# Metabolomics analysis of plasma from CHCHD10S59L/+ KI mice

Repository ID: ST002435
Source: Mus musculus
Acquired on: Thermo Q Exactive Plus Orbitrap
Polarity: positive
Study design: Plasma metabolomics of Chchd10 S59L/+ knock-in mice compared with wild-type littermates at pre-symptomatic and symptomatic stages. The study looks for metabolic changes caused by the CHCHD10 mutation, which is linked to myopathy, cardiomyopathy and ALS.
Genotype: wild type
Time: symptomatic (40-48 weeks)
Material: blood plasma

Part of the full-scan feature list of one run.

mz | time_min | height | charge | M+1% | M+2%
87.056 | 9.50 | 3.5e5 | - | - | -
133.061 | 9.51 | 1.3e6 | - | - | -
72.082 | 9.51 | 5.8e5 | - | - | -
86.061 | 9.51 | 6.4e5 | - | - | -
223.053 | 9.52 | 3.2e5 | - | - | -
83.061 | 9.52 | 1.7e6 | 1 | 7 | -
652.384 | 9.52 | 6.8e5 | - | - | -
176.129 | 9.52 | 5.0e5 | - | - | -
734.463 | 9.52 | 3.3e5 | 1 | 47 | -
572.372 | 9.52 | 9.7e5 | - | - | -
497.160 | 9.52 | 5.3e5 | 1 | 34 | -
676.384 | 9.52 | 3.9e5 | 1 | 37 | -
502.328 | 9.52 | 3.0e5 | - | - | -
141.011 | 9.52 | 2.7e5 | - | - | -
203.114 | 9.53 | 1.6e6 | - | - | -
74.097 | 9.53 | 6.8e5 | - | - | -
508.341 | 9.54 | 8.6e5 | 1 | 28 | -
588.344 | 9.54 | 6.7e5 | 1 | 35 | -
573.375 | 9.54 | 3.4e5 | - | - | -
718.432 | 9.54 | 2.6e5 | - | - | -
104.108 | 9.55 | 1.8e6 | 1 | 5 | -
139.988 | 9.55 | 3.3e5 | - | - | -
325.249 | 9.55 | 2.5e5 | - | - | -
88.076 | 9.56 | 1.4e6 | - | - | -
86.061 | 9.56 | 5.5e5 | - | - | -
149.101 | 9.56 | 8.4e5 | - | - | -
607.301 | 9.56 | 3.7e5 | 1 | 40 | -
478.330 | 9.57 | 8.1e5 | 1 | 28 | -
576.344 | 9.57 | 7.1e5 | 1 | 30 | -
694.431 | 9.57 | 3.3e5 | - | - | -
595.258 | 9.57 | 3.1e5 | 1 | 32 | -
574.318 | 9.57 | 3.0e5 | - | - | -
83.061 | 9.57 | 1.5e6 | - | - | -
231.062 | 9.57 | 6.4e5 | - | - | -
496.626 | 9.57 | 2.7e5 | 1 | 31 | -
73.029 | 9.57 | 2.6e5 | - | - | -
104.108 | 9.58 | 1.4e6 | - | - | -
606.297 | 9.58 | 1.2e6 | - | - | -
560.370 | 9.58 | 8.1e5 | - | - | -
566.456 | 9.58 | 3.1e5 | 1 | 43 | -
594.378 | 9.58 | 2.9e5 | - | - | -
125.000 | 9.58 | 1.2e6 | - | - | -
98.985 | 9.58 | 1.0e6 | - | - | -
114.067 | 9.58 | 6.5e5 | - | - | -
147.085 | 9.58 | 5.3e5 | - | - | -
496.048 | 9.58 | 4.1e5 | 1 | 26 | -
217.130 | 9.59 | 3.1e5 | - | - | -
72.082 | 9.59 | 4.1e5 | - | - | -
681.457 | 9.59 | 2.8e5 | - | - | -
61.041 | 9.60 | 6.3e5 | - | - | -
83.061 | 9.60 | 1.8e6 | 1 | 8 | -
699.412 | 9.60 | 9.8e5 | 1 | 40 | 21
669.458 | 9.60 | 3.4e5 | 1 | 52 | -
649.393 | 9.61 | 2.7e5 | 1 | 38 | -
571.361 | 9.61 | 5.2e5 | - | - | -
88.076 | 9.61 | 1.5e6 | - | - | -
170.033 | 9.61 | 1.3e6 | - | - | -
100.076 | 9.61 | 4.5e5 | - | - | -
136.048 | 9.62 | 7.3e5 | - | - | -
624.389 | 9.62 | 5.2e5 | - | - | -
679.442 | 9.62 | 3.3e5 | - | - | -
610.410 | 9.62 | 2.9e5 | - | - | -
154.059 | 9.63 | 1.1e6 | - | - | -
537.376 | 9.63 | 4.2e5 | - | - | -
625.393 | 9.63 | 3.9e5 | - | - | -
285.129 | 9.63 | 2.8e5 | - | - | -
582.298 | 9.64 | 7.3e5 | 1 | 31 | -
733.479 | 9.64 | 3.5e5 | - | - | -
58.555 | 9.64 | 2.8e5 | - | - | -
536.373 | 9.64 | 1.3e6 | - | - | -
506.361 | 9.65 | 1.2e6 | - | - | -
666.427 | 9.65 | 4.8e5 | 2 | 92 | -
862.577 | 9.65 | 5.2e5 | - | - | -
566.323 | 9.65 | 8.9e5 | - | - | -
223.989 | 9.65 | 4.6e5 | - | - | -
144.066 | 9.66 | 1.3e6 | - | - | -
524.062 | 9.66 | 6.5e5 | 1 | 28 | -
106.087 | 9.66 | 1.5e6 | - | - | -
600.891 | 9.66 | 5.1e5 | 2 | 95 | -
667.429 | 9.66 | 3.3e5 | - | - | -
546.847 | 9.67 | 3.9e5 | - | - | -
550.828 | 9.67 | 3.8e5 | 2 | 72 | -
104.071 | 9.67 | 1.6e6 | - | - | -
797.040 | 9.67 | 1.6e6 | 2 | 74 | -
863.078 | 9.67 | 9.3e5 | 2 | 65 | -
98.985 | 9.67 | 7.8e5 | - | - | -
524.692 | 9.67 | 7.6e5 | 1 | 33 | -
61.041 | 9.67 | 5.8e5 | - | - | -
507.363 | 9.67 | 5.6e5 | - | - | -
217.108 | 9.67 | 3.6e5 | - | - | -
545.841 | 9.67 | 3.3e5 | - | - | -
552.333 | 9.67 | 2.6e5 | - | - | -
592.347 | 9.68 | 1.7e6 | 1 | 37 | 24
83.061 | 9.68 | 1.4e6 | - | - | -
623.290 | 9.68 | 4.7e5 | - | - | -
808.028 | 9.68 | 3.4e5 | 2 | 94 | -
177.095 | 9.68 | 3.7e5 | - | - | -
128.071 | 9.69 | 1.8e6 | - | - | -
564.330 | 9.69 | 5.3e5 | - | - | -
303.193 | 9.69 | 4.2e5 | - | - | -
807.024 | 9.69 | 3.5e5 | - | - | -
296.259 | 9.69 | 2.7e5 | - | - | -
282.280 | 9.70 | 8.0e5 | 1 | 17 | -
141.066 | 9.70 | 4.6e5 | - | - | -
706.431 | 9.70 | 4.5e5 | - | - | -
534.347 | 9.70 | 1.6e6 | 2 | 75 | -
482.325 | 9.70 | 1.5e6 | 1 | 18 | -
110.009 | 9.70 | 9.2e5 | 1 | 14 | 14
128.020 | 9.70 | 8.5e5 | - | - | -
169.046 | 9.70 | 6.6e5 | - | - | -
653.427 | 9.70 | 5.2e5 | - | - | -
590.332 | 9.71 | 1.4e6 | - | - | -
88.076 | 9.71 | 1.2e6 | - | - | -
192.062 | 9.71 | 1.1e6 | - | - | -
130.050 | 9.71 | 4.1e5 | - | - | -
123.041 | 9.71 | 3.4e5 | - | - | -
522.664 | 9.71 | 3.0e5 | - | - | -
153.033 | 9.72 | 8.7e5 | - | - | -
592.329 | 9.72 | 2.8e5 | - | - | -
794.519 | 9.72 | 9.5e5 | 2 | 106 | -
504.345 | 9.73 | 5.9e5 | - | - | -
548.812 | 9.73 | 2.6e5 | - | - | -
591.334 | 9.73 | 7.0e5 | - | - | -
522.043 | 9.73 | 4.3e5 | 1 | 28 | -
544.830 | 9.73 | 3.3e5 | - | - | -
794.017 | 9.73 | 1.2e6 | - | - | -
86.061 | 9.73 | 7.1e5 | - | - | -
621.274 | 9.74 | 3.4e5 | 1 | 28 | -
525.364 | 9.74 | 1.3e6 | - | - | -
105.111 | 9.74 | 3.3e5 | - | - | -
148.080 | 9.75 | 3.8e5 | - | - | -
505.349 | 9.75 | 2.9e5 | - | - | -
345.702 | 9.76 | 5.8e5 | 1 | 20 | -
88.076 | 9.76 | 1.4e6 | 1 | 7 | -
152.036 | 9.76 | 4.7e5 | - | - | -
538.424 | 9.77 | 1.0e6 | 1 | 32 | -
527.341 | 9.77 | 7.3e5 | 2 | 48 | -
788.016 | 9.77 | 3.9e5 | 2 | 74 | -
83.061 | 9.77 | 1.8e6 | 1 | 7 | -
215.052 | 9.77 | 1.1e6 | 1 | 13 | -
690.398 | 9.77 | 3.9e5 | 1 | 43 | -
548.312 | 9.78 | 1.6e6 | 1 | 34 | -
532.337 | 9.78 | 1.3e6 | - | - | -
72.082 | 9.78 | 5.0e5 | - | - | -
315.116 | 9.78 | 1.5e6 | 1 | 19 | 13
169.059 | 9.78 | 1.4e6 | - | - | -
74.097 | 9.78 | 6.7e5 | - | - | -
337.098 | 9.79 | 3.0e5 | - | - | -
101.072 | 9.79 | 1.1e6 | - | - | -
185.033 | 9.79 | 8.1e5 | - | - | -
526.334 | 9.79 | 3.3e5 | 2 | 73 | -
151.048 | 9.79 | 2.8e5 | - | - | -
148.074 | 9.80 | 3.9e5 | - | - | -
651.412 | 9.80 | 3.1e5 | - | - | -
615.352 | 9.80 | 2.9e5 | 1 | 58 | -
428.713 | 9.80 | 2.9e5 | 2 | 73 | -
171.077 | 9.81 | 1.2e6 | 1 | 11 | -
344.694 | 9.81 | 6.1e5 | 2 | 59 | -
790.994 | 9.81 | 1.2e6 | 2 | 91 | -
688.381 | 9.81 | 6.5e5 | 1 | 50 | 29
588.316 | 9.81 | 6.2e5 | - | - | -
144.066 | 9.82 | 1.3e6 | - | - | -
122.097 | 9.82 | 2.1e6 | - | - | -
520.027 | 9.82 | 5.0e5 | - | - | -
502.331 | 9.83 | 7.4e5 | 1 | 33 | -
589.319 | 9.83 | 3.2e5 | - | - | -
570.342 | 9.83 | 9.7e5 | 1 | 32 | -
778.993 | 9.83 | 9.0e5 | 2 | 92 | -
520.645 | 9.83 | 3.6e5 | - | - | -
582.378 | 9.83 | 3.3e5 | 1 | 49 | -
766.994 | 9.84 | 1.0e6 | 2 | 73 | -
468.310 | 9.84 | 8.1e5 | - | - | -
332.693 | 9.84 | 5.0e5 | - | - | -
143.082 | 9.84 | 1.2e6 | - | - | -
566.310 | 9.84 | 4.9e5 | - | - | -
151.116 | 9.84 | 4.7e5 | - | - | -
192.139 | 9.85 | 4.1e5 | - | - | -
60.045 | 9.86 | 3.9e5 | - | - | -
98.985 | 9.86 | 1.3e6 | - | - | -
495.472 | 9.86 | 4.3e5 | - | - | -
125.000 | 9.87 | 1.6e6 | - | - | -
496.624 | 9.87 | 1.4e6 | 1 | 24 | -
160.061 | 9.87 | 3.5e5 | - | - | -
58.065 | 9.87 | 3.4e5 | - | - | -
155.107 | 9.87 | 2.6e5 | - | - | -
149.024 | 9.87 | 4.6e5 | - | - | -
86.097 | 9.87 | 3.1e5 | - | - | -
523.298 | 9.88 | 8.8e5 | - | - | -
770.465 | 9.88 | 4.5e5 | - | - | -
83.061 | 9.88 | 2.1e6 | - | - | -
496.049 | 9.88 | 1.9e6 | 1 | 30 | -
595.258 | 9.88 | 9.7e5 | - | - | -
508.827 | 9.88 | 4.1e5 | - | - | -
765.987 | 9.88 | 3.9e5 | - | - | -
158.099 | 9.88 | 3.1e5 | - | - | -
496.641 | 9.89 | 9.5e5 | - | - | -
149.101 | 9.89 | 9.2e5 | - | - | -
495.468 | 9.89 | 3.5e5 | - | - | -
497.784 | 9.89 | 3.1e5 | - | - | -
564.317 | 9.89 | 1.3e6 | 1 | 38 | -
736.478 | 9.89 | 5.2e5 | - | - | -
524.300 | 9.89 | 4.9e5 | - | - | -
171.077 | 9.89 | 3.9e5 | - | - | -
740.644 | 9.89 | 3.7e5 | - | - | -
533.787 | 9.89 | 3.1e5 | - | - | -
522.798 | 9.90 | 1.4e6 | - | - | -
770.967 | 9.90 | 4.9e5 | - | - | -
215.085 | 9.90 | 3.3e5 | - | - | -
151.097 | 9.90 | 2.9e5 | - | - | -
160.097 | 9.90 | 1.2e6 | - | - | -
508.325 | 9.90 | 1.0e6 | - | - | -
147.085 | 9.90 | 6.5e5 | - | - | -
478.315 | 9.90 | 4.9e5 | - | - | -
136.022 | 9.90 | 2.9e5 | - | - | -
754.994 | 9.90 | 2.0e6 | 2 | 91 | -
737.481 | 9.90 | 2.7e5 | - | - | -
148.080 | 9.90 | 2.6e5 | - | - | -
200.092 | 9.91 | 5.8e5 | - | - | -
282.280 | 9.91 | 3.8e5 | - | - | -
136.112 | 9.91 | 3.6e5 | - | - | -
568.326 | 9.92 | 1.5e6 | 1 | 27 | -
538.353 | 9.92 | 6.1e5 | 1 | 27 | -
102.092 | 9.92 | 5.9e5 | - | - | -
525.375 | 9.92 | 3.5e5 | - | - | -
753.986 | 9.92 | 2.6e5 | - | - | -
279.171 | 9.93 | 6.2e5 | - | - | -
668.416 | 9.93 | 4.6e5 | 1 | 51 | -
506.319 | 9.93 | 3.7e5 | - | - | -
287.111 | 9.93 | 2.6e5 | - | - | -
170.118 | 9.93 | 2.6e5 | - | - | -
582.304 | 9.93 | 2.6e5 | - | - | -
534.320 | 9.93 | 3.8e5 | - | - | -
480.383 | 9.93 | 3.4e5 | - | - | -
497.160 | 9.94 | 7.4e5 | - | - | -
562.301 | 9.96 | 2.7e5 | - | - | -
262.166 | 9.98 | 1.7e6 | 1 | 12 | -
504.307 | 9.98 | 5.5e5 | - | - | -
505.310 | 9.98 | 3.1e5 | - | - | -
584.336 | 9.99 | 1.4e6 | 1 | 34 | 9
248.150 | 9.99 | 8.4e5 | 1 | 13 | -
564.368 | 9.99 | 7.1e5 | - | - | -
147.085 | 9.99 | 3.9e5 | - | - | -
152.071 | 9.99 | 2.6e5 | - | - | -
520.281 | 9.99 | 6.2e5 | - | - | -
141.066 | 9.99 | 3.1e5 | - | - | -
316.224 | 10.01 | 9.5e5 | 1 | 14 | -
61.041 | 10.02 | 5.1e5 | - | - | -
72.082 | 10.03 | 8.0e5 | - | - | -
492.310 | 10.03 | 2.8e5 | 1 | 24 | -
550.315 | 10.05 | 5.1e5 | 1 | 28 | -
562.352 | 10.06 | 5.3e5 | 1 | 39 | -
708.447 | 10.06 | 1.6e6 | 1 | 34 | 9
74.097 | 10.07 | 9.1e5 | - | - | -
176.165 | 10.07 | 7.6e5 | - | - | -
88.076 | 10.08 | 1.7e6 | - | - | -
692.416 | 10.08 | 1.0e6 | 1 | 42 | 9
119.090 | 10.08 | 5.9e5 | - | - | -
325.188 | 10.08 | 4.1e5 | - | - | -
190.082 | 10.08 | 2.7e5 | - | - | -
267.664 | 10.08 | 2.6e5 | - | - | -
60.081 | 10.08 | 3.0e5 | - | - | -
127.051 | 10.09 | 6.6e5 | - | - | -
58.066 | 10.09 | 1.8e6 | - | - | -
61.041 | 10.09 | 7.1e5 | - | - | -
150.128 | 10.09 | 3.4e5 | - | - | -
582.320 | 10.10 | 4.7e5 | - | - | -
184.095 | 10.10 | 2.5e5 | - | - | -
163.110 | 10.10 | 2.0e6 | - | - | -
112.076 | 10.10 | 8.7e5 | - | - | -
578.347 | 10.10 | 6.6e5 | 1 | 39 | -
323.218 | 10.10 | 4.7e5 | - | - | -
490.292 | 10.10 | 3.5e5 | - | - | -
552.295 | 10.10 | 2.8e5 | - | - | -
559.323 | 10.10 | 2.7e5 | - | - | -
60.082 | 10.11 | 5.1e5 | - | - | -
147.085 | 10.11 | 4.6e5 | - | - | -
506.266 | 10.11 | 4.0e5 | - | - | -
102.092 | 10.11 | 1.9e6 | 1 | 9 | -
139.058 | 10.11 | 4.2e5 | - | - | -
560.336 | 10.12 | 2.1e6 | 1 | 34 | -
83.061 | 10.12 | 2.1e6 | - | - | -
158.082 | 10.12 | 1.6e6 | - | - | -
106.087 | 10.12 | 1.6e6 | - | - | -
103.040 | 10.12 | 1.1e6 | - | - | -
74.097 | 10.12 | 1.0e6 | - | - | -
558.320 | 10.12 | 8.5e5 | - | - | -
164.120 | 10.12 | 8.4e5 | - | - | -
506.362 | 10.12 | 3.8e5 | - | - | -
271.667 | 10.12 | 2.8e5 | - | - | -
175.108 | 10.12 | 1.0e6 | - | - | -
116.107 | 10.12 | 3.8e5 | - | - | -
240.090 | 10.12 | 3.6e5 | - | - | -
214.083 | 10.12 | 2.6e5 | - | - | -
124.087 | 10.13 | 3.9e5 | - | - | -
294.688 | 10.13 | 3.3e5 | - | - | -
574.315 | 10.13 | 2.8e5 | - | - | -
236.939 | 10.13 | 2.5e5 | - | - | -
319.224 | 10.14 | 1.4e6 | 1 | 22 | -
118.121 | 10.14 | 9.9e5 | - | - | -
118.054 | 10.14 | 8.5e5 | - | - | -
147.077 | 10.14 | 8.1e5 | - | - | -
59.074 | 10.15 | 7.9e5 | - | - | -
100.076 | 10.16 | 5.5e5 | - | - | -
315.229 | 10.16 | 1.4e6 | 1 | 17 | -
297.179 | 10.16 | 8.0e5 | - | - | -
74.061 | 10.16 | 5.5e5 | - | - | -
60.045 | 10.16 | 4.9e5 | - | - | -
255.135 | 10.16 | 4.8e5 | - | - | -
159.115 | 10.16 | 3.1e5 | - | - | -
123.100 | 10.16 | 3.1e5 | - | - | -
539.355 | 10.16 | 1.4e6 | - | - | -
520.318 | 10.16 | 3.2e5 | - | - | -
562.352 | 10.17 | 5.6e5 | - | - | -
180.100 | 10.17 | 5.0e5 | - | - | -
196.074 | 10.17 | 4.8e5 | - | - | -
273.122 | 10.17 | 8.8e5 | - | - | -
114.092 | 10.17 | 7.2e5 | - | - | -
348.071 | 10.18 | 8.7e5 | 1 | 17 | -
189.124 | 10.18 | 4.3e5 | - | - | -
504.344 | 10.18 | 3.9e5 | - | - | -
184.072 | 10.18 | 7.5e5 | - | - | -
86.061 | 10.18 | 7.1e5 | - | - | -
317.256 | 10.18 | 4.4e5 | - | - | -
196.097 | 10.18 | 4.1e5 | - | - | -
118.113 | 10.20 | 4.3e5 | - | - | -
84.081 | 10.21 | 2.8e5 | - | - | -
118.100 | 10.21 | 1.6e6 | - | - | -
510.320 | 10.22 | 8.6e5 | - | - | -
572.298 | 10.22 | 4.2e5 | - | - | -
74.097 | 10.22 | 9.3e5 | - | - | -
588.272 | 10.22 | 2.9e5 | - | - | -
132.077 | 10.24 | 1.9e6 | 1 | 5 | -
174.113 | 10.24 | 4.9e5 | - | - | -
279.171 | 10.24 | 3.6e5 | - | - | -
664.384 | 10.25 | 1.8e6 | 1 | 35 | 9
248.150 | 10.25 | 1.6e6 | - | - | -
152.071 | 10.25 | 7.2e5 | 1 | 13 | -
74.097 | 10.26 | 8.5e5 | - | - | -
480.346 | 10.26 | 3.5e5 | 1 | 36 | -
558.319 | 10.27 | 9.4e5 | 1 | 32 | -
130.050 | 10.28 | 3.5e5 | - | - | -
342.140 | 10.28 | 1.3e6 | - | - | -
72.082 | 10.29 | 7.4e5 | - | - | -
576.331 | 10.29 | 5.4e5 | - | - | -
61.041 | 10.29 | 5.1e5 | - | - | -
574.292 | 10.29 | 4.0e5 | 1 | 32 | -
468.346 | 10.29 | 3.0e5 | 1 | 27 | -
187.108 | 10.31 | 4.7e5 | - | - | -
70.066 | 10.31 | 4.3e5 | - | - | -
556.303 | 10.33 | 1.8e6 | 1 | 31 | -
189.124 | 10.33 | 1.1e6 | 1 | 10 | -
540.368 | 10.33 | 1.0e6 | 1 | 32 | 5
130.050 | 10.33 | 2.8e5 | - | - | -
267.664 | 10.33 | 1.9e6 | 2 | 30 | -
572.277 | 10.33 | 1.1e6 | 1 | 33 | -
61.041 | 10.33 | 5.3e5 | - | - | -
141.066 | 10.34 | 7.0e5 | - | - | -
590.310 | 10.34 | 4.4e5 | 1 | 31 | -
694.431 | 10.34 | 2.6e5 | 1 | 39 | 30
83.061 | 10.35 | 1.8e6 | 1 | 7 | -
166.084 | 10.35 | 8.6e5 | 1 | 10 | -
151.036 | 10.35 | 2.6e5 | - | - | -
74.097 | 10.35 | 8.5e5 | - | - | -
58.066 | 10.35 | 4.4e5 | - | - | -
104.108 | 10.36 | 1.2e6 | - | - | -
182.058 | 10.36 | 6.7e5 | 1 | 10 | -
84.081 | 10.36 | 5.2e5 | - | - | -
267.135 | 10.36 | 2.9e5 | - | - | -
287.197 | 10.37 | 1.9e6 | 1 | 16 | -
145.100 | 10.37 | 1.0e6 | - | - | -
678.400 | 10.37 | 8.4e5 | 1 | 33 | 15
129.066 | 10.37 | 1.3e6 | - | - | -
120.102 | 10.37 | 4.3e5 | - | - | -
259.666 | 10.38 | 1.4e6 | 2 | 25 | -
574.292 | 10.38 | 4.3e5 | 1 | 41 | -
224.627 | 10.38 | 3.6e5 | - | - | -
83.061 | 10.38 | 1.9e6 | - | - | -
547.387 | 10.38 | 1.3e6 | 1 | 35 | 9
582.342 | 10.38 | 4.8e5 | 1 | 42 | -
560.335 | 10.38 | 3.0e5 | - | - | -
84.081 | 10.39 | 4.2e5 | - | - | -
58.066 | 10.39 | 2.8e5 | - | - | -
70.066 | 10.39 | 4.2e5 | - | - | -
592.326 | 10.39 | 3.0e5 | - | - | -
72.082 | 10.40 | 6.8e5 | - | - | -
198.088 | 10.41 | 1.5e6 | 1 | 8 | -
574.316 | 10.41 | 4.3e5 | 1 | 36 | -
454.331 | 10.41 | 5.0e5 | 1 | 21 | -
580.363 | 10.43 | 2.8e5 | 1 | 45 | -
145.106 | 10.43 | 1.6e6 | - | - | -
166.087 | 10.44 | 2.8e5 | 1 | 15 | -
522.321 | 10.44 | 2.7e5 | - | - | -
104.108 | 10.45 | 1.1e6 | - | - | -
676.385 | 10.45 | 2.6e5 | 1 | 43 | -
508.305 | 10.47 | 9.8e5 | 1 | 27 | -
70.066 | 10.47 | 4.1e5 | - | - | -
566.311 | 10.47 | 7.5e5 | 1 | 35 | -
568.327 | 10.47 | 3.5e5 | - | - | -
61.041 | 10.48 | 4.6e5 | - | - | -
532.304 | 10.49 | 5.5e5 | 1 | 29 | -
